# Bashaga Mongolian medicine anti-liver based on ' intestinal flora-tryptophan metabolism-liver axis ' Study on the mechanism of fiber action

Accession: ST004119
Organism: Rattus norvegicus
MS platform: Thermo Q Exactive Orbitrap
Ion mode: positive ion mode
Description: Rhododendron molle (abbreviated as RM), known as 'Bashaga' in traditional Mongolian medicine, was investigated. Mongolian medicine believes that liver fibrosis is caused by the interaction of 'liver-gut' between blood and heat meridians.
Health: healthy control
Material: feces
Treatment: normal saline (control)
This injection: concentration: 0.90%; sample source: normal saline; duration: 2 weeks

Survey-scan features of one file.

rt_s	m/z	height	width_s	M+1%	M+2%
558	323.2219	7.8e5	9	-	-
558	417.3369	5.6e5	13	-	-
558	133.1014	5.4e5	15	-	-
558	175.1485	5.4e5	13	-	-
558	275.2007	5.3e5	17	-	-
558	300.2901	4.7e5	7	-	-
558	308.2303	4.2e5	13	-	-
558	187.1485	3.8e5	9	-	-
558	463.2437	3.4e5	17	-	-
558	467.3141	3.3e5	9	-	-
558	257.1903	2.5e5	9	-	-
558	173.1328	2.2e5	15	-	-
558	108.0234	2.1e5	41	-	-
558	890.5686	1.9e5	9	-	-
558	182.0225	1.4e5	30	-	-
558	248.1496	1.3e5	39	-	-
560	217.1954	1.5e6	9	-	-
560	203.1797	1.4e6	9	-	-
560	219.1746	1.4e6	9	-	-
560	737.5022	1.2e6	7	-	-
560	221.1903	1.2e6	13	-	-
560	383.3313	1.2e6	9	-	-
560	207.1747	1.1e6	11	-	-
560	177.1641	1.0e6	9	-	-
560	189.1641	1.0e6	11	-	-
560	501.3397	9.9e5	7	-	-
560	247.2059	9.2e5	9	-	-
560	233.1902	8.2e5	9	-	-
560	165.0913	8.0e5	11	-	-
560	595.3973	7.0e5	9	-	-
560	661.4651	6.7e5	11	-	-
560	215.1797	6.7e5	9	-	-
560	591.3169	6.2e5	7	-	-
560	245.1902	5.8e5	9	-	-
560	201.1640	5.7e5	9	-	-
560	195.1748	5.7e5	9	-	-
560	229.1952	5.6e5	11	-	-
560	149.1327	5.5e5	11	-	-
560	365.3207	5.4e5	9	-	-
560	191.1796	5.3e5	9	-	-
560	432.7690	5.2e5	30	-	-
560	161.1327	4.6e5	20	-	-
560	163.1484	4.0e5	13	-	-
560	395.3676	3.7e5	15	-	-
560	221.1539	2.7e5	13	-	-
560	691.4756	2.3e5	15	-	-
560	354.3734	1.8e5	20	-	-
560	891.5210	1.8e5	24	-	-
560	139.1120	1.7e5	15	-	-
560	157.9887	1.7e5	47	-	-
560	443.1834	1.5e5	22	-	-
562	336.2747	1.2e6	7	-	-
562	693.4744	9.0e5	9	-	-
562	341.2302	8.3e5	9	-	-
562	319.2481	6.5e5	7	-	-
562	403.2837	6.4e5	9	-	-
562	671.4940	4.7e5	7	-	-
562	746.5262	4.5e5	9	-	-
562	461.3631	2.5e5	48	-	-
562	109.5158	1.7e5	45	-	-
562	445.3680	1.6e5	22	-	-
564	340.2848	1.6e6	9	25	-
564	317.2689	1.3e6	7	-	-
564	501.3563	5.0e5	11	-	-
564	479.2776	2.7e5	17	-	-
566	649.4495	9.1e5	11	-	-
566	451.3184	8.8e5	6	-	-
566	702.4994	7.6e5	11	-	-
566	110.5223	6.6e5	22	-	-
566	373.3105	6.6e5	21	20	-
566	525.3400	5.8e5	11	-	-
566	550.3872	5.8e5	9	-	-
566	627.4674	4.0e5	11	-	-
566	201.2364	2.3e5	26	-	-
566	345.7062	1.6e5	33	-	-
568	237.2214	1.8e6	9	-	-
568	269.2477	1.5e6	11	-	-
568	481.3657	1.5e6	9	-	-
568	287.2582	1.4e6	9	-	-
568	388.2227	1.1e6	20	44	-
568	605.4233	9.1e5	9	-	-
568	219.2110	8.7e5	9	-	-
568	307.2632	7.8e5	6	-	-
568	123.0794	6.7e5	22	-	-
568	438.3662	5.5e5	9	-	-
568	397.3102	5.0e5	11	-	-
568	583.4416	4.6e5	6	-	-
568	490.3624	4.2e5	9	-	-
568	775.4383	4.1e5	22	49	-
568	391.2845	3.6e5	19	-	-
568	101.0715	1.8e5	24	-	-
568	267.9785	1.3e5	13	-	-
568	113.0350	1.3e5	45	-	-
571	658.4737	1.3e6	9	-	-
571	561.3973	1.3e6	7	-	-
571	200.2473	8.5e5	102	-	-
571	539.4150	5.8e5	7	-	-
571	457.3311	5.4e5	19	-	-
571	261.2216	5.3e5	11	-	-
571	269.2840	4.6e5	9	-	-
571	481.3290	3.8e5	17	-	-
571	368.4255	3.2e5	26	-	-
571	201.2350	3.1e5	69	-	-
571	797.4189	2.3e5	9	-	-
571	336.2382	2.0e5	15	-	-
571	440.2858	1.3e5	11	-	-
573	391.3208	1.3e6	11	24	-
573	383.2791	9.5e5	7	-	-
573	517.3712	8.0e5	9	-	-
573	353.2668	5.7e5	15	-	-
573	336.3261	3.5e5	9	-	-
573	358.2953	3.3e5	9	-	-
575	614.4472	1.6e6	9	33	-
575	411.3622	1.4e6	11	37	-
575	307.2268	1.2e6	11	-	-
575	473.3454	1.1e6	13	21	-
575	325.2375	8.7e5	9	-	-
575	393.3515	8.1e5	13	-	-
575	132.0354	5.6e5	104	-	-
575	451.3637	4.7e5	11	-	-
575	394.3543	3.8e5	17	-	-
575	417.3367	3.6e5	21	-	-
575	495.3897	3.3e5	15	-	-
575	405.3000	2.8e5	15	-	-
575	435.3470	2.7e5	19	-	-
575	275.2006	2.7e5	15	-	-
575	578.4209	2.4e5	9	-	-
577	429.3190	1.6e6	9	-	-
577	441.2979	1.5e6	6	32	-
577	439.3214	8.8e5	19	32	-
577	401.3418	5.7e5	11	-	-
577	419.3520	5.1e5	32	-	-
577	404.2464	1.4e5	11	-	-
579	225.6189	1.7e6	6	-	-
579	227.6168	1.7e6	6	-	-
579	363.3108	1.7e6	6	-	-
579	383.2446	1.6e6	6	-	-
579	495.3085	1.6e6	9	30	-
579	385.2926	1.6e6	6	-	-
579	437.3628	1.4e6	15	-	-
579	380.3373	1.4e6	9	-	-
579	415.3210	1.2e6	11	25	-
579	437.3029	1.2e6	9	-	-
579	397.3428	1.2e6	9	-	-
579	248.1301	1.1e6	9	-	-
579	206.1058	1.0e6	6	-	-
579	382.2442	9.8e5	11	-	-
579	281.2478	9.7e5	9	-	-
579	336.3112	8.4e5	6	-	-
579	188.0007	7.6e5	6	-	-
579	459.3465	6.8e5	11	-	-
579	297.2409	6.8e5	11	-	-
579	265.2527	5.6e5	6	-	-
579	661.4651	5.5e5	15	38	-
579	205.1057	5.1e5	11	-	-
579	161.1327	5.1e5	11	-	-
579	629.4757	5.0e5	15	-	-
579	175.1484	4.9e5	13	-	-
579	189.1640	4.7e5	24	-	-
579	389.3051	4.3e5	15	-	-
579	179.1797	3.9e5	6	-	-
579	413.3419	3.5e5	43	-	-
579	483.3448	3.3e5	17	-	-
579	121.1016	3.3e5	11	-	-
579	207.1039	3.2e5	13	-	-
579	123.1172	3.1e5	11	-	-
579	631.4545	3.1e5	15	-	-
579	471.3456	2.0e5	9	-	-
579	447.3471	1.7e5	30	-	-
579	445.3315	1.6e5	41	-	-
579	453.3355	1.6e5	13	-	-
579	555.8096	1.5e5	13	-	-
581	322.2743	2.1e6	6	-	-
581	525.3401	1.7e6	9	25	-
581	455.3149	1.1e6	11	-	-
581	693.4929	1.1e6	11	36	-
581	463.2824	9.2e5	9	-	-
581	461.2882	9.2e5	24	62	-
581	303.2320	9.0e5	9	-	-
581	371.2948	7.8e5	9	-	-
581	497.3609	6.7e5	11	49	-
581	405.3517	5.4e5	9	-	-
581	411.2877	4.8e5	9	-	-
581	445.2945	4.1e5	9	-	-
581	215.9836	3.7e5	17	-	-
581	174.9570	3.0e5	37	-	-
581	475.2856	2.4e5	17	-	-
581	499.3762	2.2e5	17	-	-
581	612.3231	2.1e5	21	-	-
581	855.4611	1.9e5	6	-	-
581	629.4395	1.7e5	13	-	-
581	454.3382	1.7e5	22	-	-
583	512.5043	7.9e5	9	-	-
583	335.2583	7.6e5	9	-	-
583	531.3503	5.7e5	9	-	-
583	499.3416	4.7e5	6	-	-
583	395.2949	4.6e5	6	-	-
583	130.1645	4.0e5	50	-	-
583	500.3439	3.8e5	11	-	-
583	130.1553	3.3e5	17	-	-
583	415.2840	3.2e5	6	-	-
583	410.3500	2.8e5	11	-	-
583	417.2998	2.5e5	11	-	-
583	691.4759	2.4e5	11	-	-
583	282.2793	1.6e5	17	-	-
586	417.2437	1.7e6	23	52	-
586	421.3102	1.7e6	11	36	-
586	663.4811	1.4e6	11	44	-
586	487.3244	7.8e5	7	-	-
586	443.3526	7.6e5	15	47	-
586	237.2216	7.4e5	11	-	-
586	833.4800	4.9e5	23	66	-
586	203.1799	4.2e5	15	-	-
586	425.3787	3.9e5	9	-	-
586	219.2111	3.6e5	9	-	-
586	381.3155	3.3e5	7	-	-
586	207.1748	2.9e5	30	-	-
586	249.1852	2.1e5	13	-	-
586	453.2616	1.9e5	26	-	-
586	188.9788	1.7e5	19	-	-
586	311.1855	1.7e5	11	-	-
586	159.1171	1.7e5	11	-	-
586	119.0860	1.6e5	15	-	-
588	484.4115	1.9e6	7	-	-
588	407.3313	1.7e6	9	-	-
588	441.3370	1.5e6	9	38	-
588	335.1518	1.4e6	7	-	-
588	357.2792	8.6e5	9	-	-
588	413.3050	5.8e5	11	-	-
590	377.2651	3.3e5	21	-	-
592	179.1433	1.9e6	6	-	-
592	443.2982	1.8e6	9	-	-
592	423.2898	8.4e5	9	-	-
592	387.3107	6.6e5	13	-	-
592	267.2686	6.2e5	11	-	-
592	199.1697	4.1e5	6	-	-
592	193.1591	3.7e5	28	-	-
592	165.1277	3.5e5	6	-	-
592	181.1589	3.3e5	9	-	-
592	185.1539	2.5e5	11	-	-
594	427.3036	1.3e6	9	-	-
594	385.3468	6.1e5	9	-	-
594	374.3033	5.1e5	11	-	-
594	135.1171	4.5e5	15	-	-
594	352.3213	3.6e5	15	-	-
594	147.1170	3.2e5	28	-	-
594	177.1276	3.1e5	9	-	-
594	397.3832	2.8e5	26	-	-
594	324.2898	2.7e5	8	-	-
594	418.2468	2.6e5	21	-	-
594	151.1120	2.4e5	13	-	-
594	340.2850	2.2e5	15	-	-
594	347.1986	2.1e5	9	-	-
594	129.1471	1.5e5	25	-	-
596	399.2721	1.9e6	10	-	-
596	354.3004	6.6e5	13	-	-
596	259.2058	4.6e5	11	-	-
596	462.2912	1.8e5	15	-	-
596	205.1591	1.4e5	15	-	-
599	497.3608	1.7e6	17	40	-
599	455.3504	1.4e6	8	28	-
599	423.3261	1.3e6	8	-	-
599	457.3680	1.2e6	10	31	-
599	415.3574	1.0e6	8	33	-
599	602.4333	7.3e5	8	-	-
599	425.3052	5.9e5	13	-	-
599	304.3002	1.7e5	27	-	-
599	336.2746	1.6e5	19	-	-
599	477.3580	1.5e5	23	-	-
599	213.9832	1.3e5	28	-	-
601	329.2688	1.7e6	6	-	-
601	443.3153	1.4e6	8	-	-
601	464.2902	1.3e6	8	-	-
601	441.3006	8.6e5	15	-	-
601	191.1067	6.1e5	10	-	-
601	504.3778	5.6e5	8	-	-
601	490.3096	5.2e5	23	55	-
601	205.1227	2.8e5	13	-	-
601	395.3313	2.6e5	30	-	-
601	826.5467	2.2e5	28	-	-
603	314.3056	7.6e5	8	-	-
603	333.2637	7.2e5	11	-	-
603	411.3262	5.6e5	13	-	-
603	453.3349	4.1e5	8	-	-
603	342.3007	3.3e5	13	-	-
603	543.3505	1.8e5	8	-	-
603	311.2945	1.5e5	8	-	-
605	294.2794	2.1e6	13	21	-
605	350.2904	1.3e6	13	-	-
605	355.2458	1.2e6	13	-	-
605	325.9375	2.8e5	28	-	-
605	111.0166	2.7e5	30	-	-
605	141.5286	1.6e5	21	-	-
607	446.2647	1.7e6	25	50	-
607	471.3440	1.0e6	9	-	-
607	177.1640	7.1e5	10	-	-
607	693.4922	6.6e5	32	-	-
607	891.5220	5.3e5	21	54	-
607	670.3651	3.1e5	27	-	-
607	433.3416	2.3e5	6	-	-
607	621.4713	2.3e5	8	-	-
607	445.3681	2.0e5	23	-	-
607	711.3817	1.8e5	23	-	-
607	690.5297	1.8e5	26	-	-
607	528.3181	1.7e5	23	-	-
607	760.5038	1.7e5	19	-	-
609	443.3523	2.0e6	9	-	-
609	429.3735	1.8e6	13	34	-
609	336.2899	1.7e6	9	-	-
609	470.3363	1.6e6	9	-	-
609	429.3368	1.2e6	15	40	-
609	329.2483	1.1e6	11	-	-
609	485.3247	1.1e6	9	-	-
609	284.9111	8.6e5	42	-	-
609	403.2463	7.4e5	28	-	-
609	339.1992	6.4e5	6	-	-
609	198.0175	5.4e5	47	-	-
609	431.3528	5.2e5	11	-	-
609	130.1553	4.6e5	13	-	-
609	201.2342	4.4e5	55	-	-
609	228.0077	4.0e5	70	-	-
609	693.5540	3.8e5	34	-	-
609	354.9321	3.5e5	19	-	-
609	328.9156	3.1e5	15	-	-
609	479.3506	2.9e5	11	-	-
609	804.5307	1.9e5	19	-	-
609	612.3228	1.9e5	15	-	-
609	199.9881	1.7e5	13	-	-
611	200.2278	1.2e6	30	-	-
611	440.2899	1.0e6	9	-	-
611	165.0913	8.6e5	13	-	-
611	303.2322	7.6e5	6	-	-
611	397.3471	5.8e5	26	-	-
611	282.9106	4.4e5	40	-	-
611	203.9714	4.3e5	30	-	-
611	286.9067	4.1e5	30	-	-
611	395.3677	3.5e5	21	-	-
611	717.3960	2.3e5	26	-	-
611	465.8216	2.3e5	28	-	-
611	124.0397	1.8e5	13	-	-
613	469.3296	1.2e6	15	-	-
613	132.0354	1.2e6	55	-	-
613	572.3954	4.1e5	9	-	-
613	120.0153	3.5e5	15	-	-
613	108.0234	3.1e5	42	-	-
613	101.5093	2.8e5	28	-	-
613	389.2487	2.6e5	38	-	-
613	130.5219	2.0e5	28	-	-
615	121.0237	8.2e5	72	-	-
615	307.2271	6.0e5	11	-	-
615	415.3209	5.7e5	17	-	-
615	140.9857	4.6e5	28	-	-
615	122.0716	4.3e5	30	-	-
615	134.5301	1.7e5	19	-	-
618	463.2823	1.2e6	9	-	-
618	378.3346	7.0e5	11	33	32
618	425.3055	4.2e5	9	-	-
618	100.0118	3.0e5	21	-	-
618	111.0247	3.0e5	23	-	-
618	383.3311	2.6e5	15	-	-
618	184.0179	1.9e5	17	-	-
620	196.0172	2.0e6	55	-	-
620	143.9811	2.0e6	51	-	-
620	152.9951	1.8e6	49	-	-
620	158.9863	1.7e6	49	-	-
620	217.1955	1.5e6	11	-	-
620	723.3883	1.4e6	6	-	-
620	179.9857	1.3e6	51	-	-
620	573.3347	1.3e6	9	-	-
620	153.9936	1.1e6	38	-	-
620	306.2795	1.0e6	9	-	-
620	115.9645	1.0e6	55	-	-
620	178.9910	8.0e5	45	-	-
620	540.5357	7.9e5	13	36	-
620	175.1484	7.2e5	11	-	-
620	177.1640	6.1e5	13	-	-
620	155.9909	5.6e5	53	-	-
620	112.9672	4.1e5	34	-	-
620	403.7481	3.5e5	40	-	-
620	519.3303	3.4e5	21	-	-
620	781.5288	3.2e5	11	-	-
620	195.0094	3.1e5	55	-	-
620	131.9746	3.0e5	17	-	-
620	171.9932	3.0e5	51	-	-
620	160.9838	2.7e5	24	-	-
620	613.8514	2.5e5	9	-	-
620	125.9645	2.3e5	13	-	-
620	119.0860	2.3e5	13	-	-
620	168.9937	2.2e5	30	-	-
622	165.9832	1.6e6	57	-	-
622	153.0112	9.9e5	55	-	-
622	112.5185	9.7e5	34	-	-
622	305.2476	9.2e5	6	-	-
622	128.9511	8.7e5	57	-	-
622	114.0170	8.1e5	42	-	-
622	130.1641	6.4e5	68	-	-
622	221.0123	6.3e5	53	-	-
622	145.9808	4.9e5	66	-	-
622	133.0333	4.6e5	57	-	-
622	663.4230	4.4e5	19	-	-
